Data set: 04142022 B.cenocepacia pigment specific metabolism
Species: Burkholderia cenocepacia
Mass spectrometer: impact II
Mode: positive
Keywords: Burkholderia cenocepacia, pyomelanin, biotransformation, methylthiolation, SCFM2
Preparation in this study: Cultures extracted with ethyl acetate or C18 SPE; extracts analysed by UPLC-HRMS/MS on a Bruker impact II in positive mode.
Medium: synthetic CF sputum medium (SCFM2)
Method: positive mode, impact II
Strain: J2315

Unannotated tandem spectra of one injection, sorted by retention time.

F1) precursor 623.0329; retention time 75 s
125.991,9;269.938,12;287.947,7;289.943,18;290.927,11;291.938,9;292.923,7;311.947,9;329.958,12;331.953,25;351.960,14;373.965,9;393.970,41;395.970,8;413.978,27;415.972,20;455.989,33;457.982,9;475.994,34;477.991,48;540.007,77;558.017,29;623.032,100

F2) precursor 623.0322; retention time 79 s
125.992,11;186.964,7;204.974,7;267.941,7;269.937,13;274.932,7;287.949,11;289.943,16;290.927,11;291.939,11;309.950,8;311.951,11;329.958,10;331.954,21;333.950,13;349.964,7;351.961,20;353.953,8;393.970,37;395.967,9;413.977,23;415.975,21;455.987,31;457.985,9;475.993,31;477.990,41;540.007,70;541.010,11;558.019,25;623.033,100

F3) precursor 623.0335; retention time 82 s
125.992,9;245.937,6;269.936,8;274.934,11;287.948,8;289.943,12;290.929,9;291.941,9;311.946,9;331.955,24;333.949,11;351.961,14;353.957,11;393.971,35;395.967,7;413.979,21;415.972,22;455.989,25;475.993,30;477.989,31;540.007,80;558.016,27;623.031,100

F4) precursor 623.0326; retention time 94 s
125.991,9;269.936,11;274.933,8;287.947,7;289.945,12;290.930,10;291.940,11;311.948,11;329.958,7;331.952,21;333.949,11;351.959,17;373.962,9;393.971,35;411.978,8;413.976,25;415.973,20;455.989,26;457.987,8;475.996,29;477.989,40;540.006,78;541.010,8;558.017,29;623.032,100

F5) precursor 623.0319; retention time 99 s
125.991,15;168.003,6;248.979,6;267.942,10;269.937,13;274.932,7;287.946,7;288.934,7;289.944,19;290.928,11;291.940,12;292.923,8;309.952,7;311.948,8;331.955,27;333.951,9;349.965,7;351.958,20;353.955,8;371.972,7;373.964,8;393.971,45;413.977,24;415.975,21;455.988,28;457.984,7;475.994,36;477.990,43;540.007,78;541.009,12;558.018,27;623.032,100

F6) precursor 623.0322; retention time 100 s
125.991,9;247.933,7;267.943,6;269.936,11;287.947,7;289.945,11;290.929,13;291.939,9;292.924,7;309.950,5;311.948,7;331.954,20;333.952,6;349.965,7;351.959,11;352.944,7;353.955,10;371.968,6;373.963,10;391.974,6;393.972,38;395.966,9;413.977,23;415.972,21;455.987,26;457.986,8;475.995,32;477.990,46;540.006,69;558.016,29;623.031,100

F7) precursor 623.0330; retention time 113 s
125.991,12;186.963,6;245.939,6;248.980,6;267.944,8;269.937,12;274.932,8;287.948,9;289.944,25;290.928,11;291.941,10;311.950,7;329.958,11;331.955,28;333.951,8;349.966,7;351.959,18;352.945,6;353.958,10;373.967,8;393.971,42;413.978,28;415.974,20;455.988,29;457.983,10;475.994,28;477.991,40;540.008,80;541.012,10;558.018,33;623.031,100

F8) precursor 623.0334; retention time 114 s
125.991,10;245.936,6;247.933,6;267.942,7;269.937,13;287.949,8;289.946,15;290.928,10;291.939,12;311.948,8;329.958,7;331.954,24;333.950,8;351.961,14;373.965,9;393.971,31;413.976,20;415.974,21;455.989,21;457.983,7;475.993,33;477.988,38;540.006,77;541.010,10;558.017,31;623.031,100

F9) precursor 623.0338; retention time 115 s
125.991,12;247.932,7;269.938,9;274.933,7;287.947,9;289.945,15;290.927,9;291.939,9;292.923,7;311.948,9;331.955,27;351.960,20;353.955,7;393.971,38;395.966,8;413.978,17;415.973,21;455.989,27;457.984,8;475.993,27;477.992,39;540.006,72;558.017,24;623.031,100

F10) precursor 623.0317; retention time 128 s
125.991,9;267.941,6;269.937,12;287.950,10;289.944,14;290.926,11;291.939,14;309.952,10;311.947,10;331.954,27;333.949,8;351.960,15;353.958,12;393.970,36;395.967,10;413.978,25;415.971,18;455.987,24;475.992,30;477.990,40;540.006,75;558.017,26;623.032,100

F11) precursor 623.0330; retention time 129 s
125.991,8;267.942,6;269.937,9;287.948,7;289.943,17;290.928,6;291.940,11;329.960,8;331.954,22;333.948,7;349.963,6;351.960,17;353.956,10;373.965,8;393.971,29;395.968,6;413.978,24;415.973,18;455.988,22;457.985,9;475.996,29;477.990,40;540.008,67;541.008,9;558.016,23;623.032,100

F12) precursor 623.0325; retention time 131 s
125.992,14;168.002,6;186.964,8;269.938,15;274.934,6;287.947,6;288.931,6;289.945,16;290.928,11;291.941,11;292.922,8;309.952,9;311.949,8;329.961,10;331.955,31;332.938,6;333.951,12;349.967,6;351.962,19;352.947,8;353.956,10;371.970,6;373.963,9;391.974,8;393.971,44;395.968,9;413.978,29;415.972,22;455.987,32;457.984,12;475.995,38;477.989,49;540.007,86;541.011,8;558.018,37;623.032,100

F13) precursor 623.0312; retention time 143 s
125.991,10;186.964,6;248.983,8;267.942,7;269.936,13;274.932,7;287.948,10;289.943,18;290.929,11;291.940,10;309.951,6;311.947,7;329.958,7;331.954,22;333.948,10;351.959,19;353.956,12;393.972,47;413.976,31;415.972,22;455.987,31;457.983,10;475.994,34;477.990,40;540.006,81;541.007,8;558.018,40;623.031,100

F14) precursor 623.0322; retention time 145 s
125.991,11;186.964,6;267.942,6;269.937,11;287.948,8;289.945,18;290.930,9;291.939,10;329.956,7;331.954,22;333.948,7;351.961,15;353.957,8;373.964,10;391.975,5;393.972,35;411.981,7;413.977,21;415.972,17;455.989,33;457.982,9;475.992,21;477.987,35;540.005,71;541.009,10;558.018,27;623.031,100

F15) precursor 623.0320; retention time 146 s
125.990,10;168.002,6;186.964,6;267.941,6;269.938,9;287.949,6;289.942,16;290.928,8;291.940,10;309.951,7;311.948,7;329.960,7;331.955,23;349.966,9;351.960,18;352.947,8;373.963,8;393.973,39;413.977,24;415.973,24;455.989,28;475.993,26;477.989,33;540.006,81;541.011,8;558.016,30;623.032,100

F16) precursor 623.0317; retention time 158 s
125.991,12;168.001,6;186.963,8;248.980,8;267.941,6;269.937,15;274.931,9;287.947,11;289.943,20;290.928,12;291.941,11;292.922,8;309.952,7;311.945,11;329.959,12;331.954,29;332.944,8;333.949,11;351.960,22;352.945,11;353.958,10;373.965,9;391.975,6;393.971,48;395.967,12;411.980,6;413.978,30;415.973,29;455.987,34;457.984,11;475.994,34;477.990,43;540.007,87;541.009,10;558.018,32;623.032,100

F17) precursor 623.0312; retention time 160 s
125.992,15;186.964,7;248.982,8;267.942,6;269.936,19;274.933,11;287.947,12;289.943,25;290.929,13;291.940,11;292.923,8;309.952,8;311.949,10;329.961,13;331.954,32;333.950,13;336.948,6;349.965,7;351.960,27;352.943,8;353.955,16;373.965,14;391.975,9;393.971,55;395.965,14;411.983,8;413.978,34;415.971,20;455.987,38;457.983,13;475.995,38;477.990,47;540.007,100;541.011,12;558.018,41;623.032,95

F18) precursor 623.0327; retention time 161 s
125.991,15;186.963,6;247.934,6;248.917,7;248.979,7;267.941,10;269.938,15;274.933,13;287.947,10;289.942,20;290.928,14;291.940,15;292.924,9;311.948,12;329.958,10;331.954,32;333.953,10;349.964,7;351.961,23;352.946,8;353.956,12;354.938,6;371.969,6;373.964,7;393.970,53;395.967,9;413.976,28;415.973,27;455.988,32;457.984,11;475.994,42;477.990,46;540.006,84;541.008,11;558.017,36;623.031,100

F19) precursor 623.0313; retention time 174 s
125.991,13;168.002,6;186.962,7;204.974,7;245.936,6;248.979,8;269.936,12;274.932,8;287.949,10;289.944,15;290.930,10;291.937,8;309.950,8;329.956,7;331.954,32;333.950,14;349.965,7;351.959,18;352.943,8;353.956,11;393.972,40;413.975,20;415.974,17;455.989,30;475.993,39;477.990,45;540.007,82;541.012,12;558.019,31;623.032,100

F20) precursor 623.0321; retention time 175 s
125.991,10;186.963,7;269.937,9;274.933,11;289.944,16;290.926,7;291.939,12;292.924,7;309.952,7;329.959,9;331.954,23;333.950,8;351.961,15;353.957,8;373.964,8;393.972,37;413.977,25;415.972,19;455.988,28;457.984,9;475.993,30;477.990,45;540.006,75;541.010,10;558.017,31;623.033,100

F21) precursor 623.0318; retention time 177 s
125.991,12;186.964,7;269.937,13;274.933,8;289.944,13;290.927,12;291.940,13;311.948,9;329.961,8;331.953,20;333.950,10;351.961,12;353.956,8;373.964,7;393.970,36;395.967,9;413.977,26;415.974,22;455.988,28;457.985,9;475.994,32;477.989,39;540.007,74;558.016,29;623.031,100

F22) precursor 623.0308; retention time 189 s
125.991,11;168.002,6;186.964,5;269.936,12;287.949,8;289.943,15;290.926,11;291.939,9;311.949,8;329.961,8;331.954,21;333.950,7;351.959,16;352.944,7;353.956,7;393.971,37;413.976,28;415.972,15;455.987,20;457.985,10;475.993,27;477.989,39;540.006,73;541.008,9;558.017,28;623.033,100

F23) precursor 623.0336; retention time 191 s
125.990,10;186.963,8;269.937,17;289.944,19;290.927,14;291.940,8;311.949,9;329.959,10;331.955,25;333.947,9;351.961,14;373.966,10;391.976,7;393.970,43;395.971,8;411.984,8;413.976,22;415.972,23;455.987,27;457.983,11;475.993,35;477.991,38;540.006,76;541.012,11;558.018,25;623.032,100

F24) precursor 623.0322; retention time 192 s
125.992,12;267.941,7;269.938,14;274.933,6;287.948,8;289.944,17;290.929,12;309.952,6;311.950,8;329.960,12;331.954,30;333.951,10;351.959,13;353.955,11;371.967,6;373.967,11;393.972,41;395.966,7;413.979,28;415.973,19;455.988,30;457.980,9;475.993,27;477.989,44;540.007,83;558.018,28;623.032,100

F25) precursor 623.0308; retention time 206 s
125.991,12;269.936,11;287.950,9;289.943,18;290.929,14;291.941,12;309.950,10;329.958,10;331.956,23;333.952,11;351.962,16;353.956,9;393.971,36;395.967,11;413.977,24;415.973,24;455.989,32;457.985,10;475.995,32;477.989,38;540.005,71;558.016,25;623.033,100

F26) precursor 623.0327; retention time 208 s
125.991,10;168.003,6;186.964,9;269.939,13;274.931,7;287.948,9;289.943,12;291.938,13;331.953,26;333.950,8;351.962,16;353.954,8;373.963,7;393.972,32;395.967,10;413.975,23;415.972,19;455.986,24;457.983,8;475.993,32;477.990,36;540.006,75;558.016,31;623.030,100

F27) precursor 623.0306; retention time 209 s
125.991,9;245.937,6;248.979,6;269.937,12;274.933,9;289.943,13;290.928,11;291.937,9;311.946,10;329.961,7;331.955,21;333.947,9;351.961,16;353.958,9;373.964,7;393.971,37;413.976,24;415.973,21;455.987,20;457.983,12;475.993,29;477.989,40;540.007,68;541.009,11;558.017,25;623.032,100

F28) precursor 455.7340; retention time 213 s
83.048,3;86.059,5;101.071,3;104.070,5;111.044,4;128.070,6;129.054,4;172.097,5;187.145,5;216.098,5;217.083,4;232.118,100;233.121,13;234.112,5;448.241,11

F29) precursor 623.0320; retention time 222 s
125.990,15;269.936,7;287.948,7;289.946,17;290.926,8;309.951,7;311.949,8;329.958,9;331.954,23;333.949,10;349.964,8;351.960,16;353.953,8;393.971,37;395.965,8;413.978,21;415.973,18;455.987,25;457.984,11;475.992,31;477.989,39;540.006,69;558.017,25;623.031,100

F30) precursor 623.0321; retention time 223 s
125.991,14;267.940,6;269.937,8;274.931,6;287.947,7;289.945,19;290.928,9;291.940,9;311.947,6;331.953,26;349.965,9;351.960,18;352.946,8;373.965,10;393.970,30;413.976,21;415.972,21;455.986,31;457.984,8;475.993,28;477.988,35;540.005,64;558.015,24;623.031,100

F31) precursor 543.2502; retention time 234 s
86.095,5;191.081,41;192.083,7;307.130,19;325.140,100;326.141,16

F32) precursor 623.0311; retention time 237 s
125.991,11;269.938,17;274.933,10;287.948,9;289.943,18;290.925,11;291.939,10;329.959,10;331.953,29;333.948,10;349.963,8;351.961,14;373.963,8;393.970,45;413.978,24;415.973,24;455.987,32;457.983,10;475.994,30;477.989,35;540.007,78;541.007,9;558.016,34;623.030,100

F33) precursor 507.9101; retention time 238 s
72.080,4;86.060,21;228.160,4;354.136,6;381.185,100;381.686,37;382.186,11;489.192,8

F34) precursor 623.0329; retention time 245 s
125.991,9;248.980,7;269.937,14;289.944,15;290.927,9;311.947,8;331.955,25;333.949,9;351.960,18;353.957,9;373.965,9;393.970,30;413.978,28;415.974,21;455.987,25;475.994,31;477.989,35;540.007,74;558.017,23;623.030,100

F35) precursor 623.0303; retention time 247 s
125.990,9;186.963,6;269.939,10;274.931,7;287.948,8;289.943,15;290.924,8;291.939,11;309.952,11;311.950,8;329.958,8;331.954,20;333.950,6;351.960,17;353.956,11;393.972,32;395.966,9;413.978,28;415.972,20;455.986,30;475.994,34;477.990,40;540.006,80;541.011,10;558.018,30;623.032,100

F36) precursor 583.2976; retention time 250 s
86.095,4;104.070,5;111.044,5;128.070,4;159.112,13;187.110,4;232.118,100;233.123,11;352.185,6;498.772,8;583.298,5

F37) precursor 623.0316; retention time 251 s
125.990,9;248.981,6;269.936,10;274.930,7;289.942,13;290.929,8;292.921,9;311.947,8;329.958,10;331.955,23;351.961,13;353.956,9;393.971,37;413.977,25;415.971,20;455.988,25;457.985,8;475.995,28;477.988,33;540.006,65;558.018,29;623.031,100

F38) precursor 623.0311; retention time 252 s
125.991,10;267.941,7;269.936,7;274.932,8;287.947,8;289.944,16;290.927,12;291.940,12;331.955,28;349.965,7;351.960,17;352.946,8;353.958,10;393.972,38;413.976,23;415.971,20;455.988,22;475.996,31;477.989,39;540.006,72;558.016,29;623.032,100

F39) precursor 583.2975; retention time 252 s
159.112,17;187.107,8;232.118,100;233.121,14;352.187,10;498.771,5

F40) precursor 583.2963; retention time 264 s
69.032,1;83.048,2;86.060,2;104.070,4;111.044,4;120.080,2;128.070,5;129.053,2;146.082,2;159.112,14;166.086,3;170.083,1;172.097,4;187.107,6;188.091,2;214.108,3;232.118,100;233.121,11;352.187,8;353.190,2;418.218,2;583.294,4
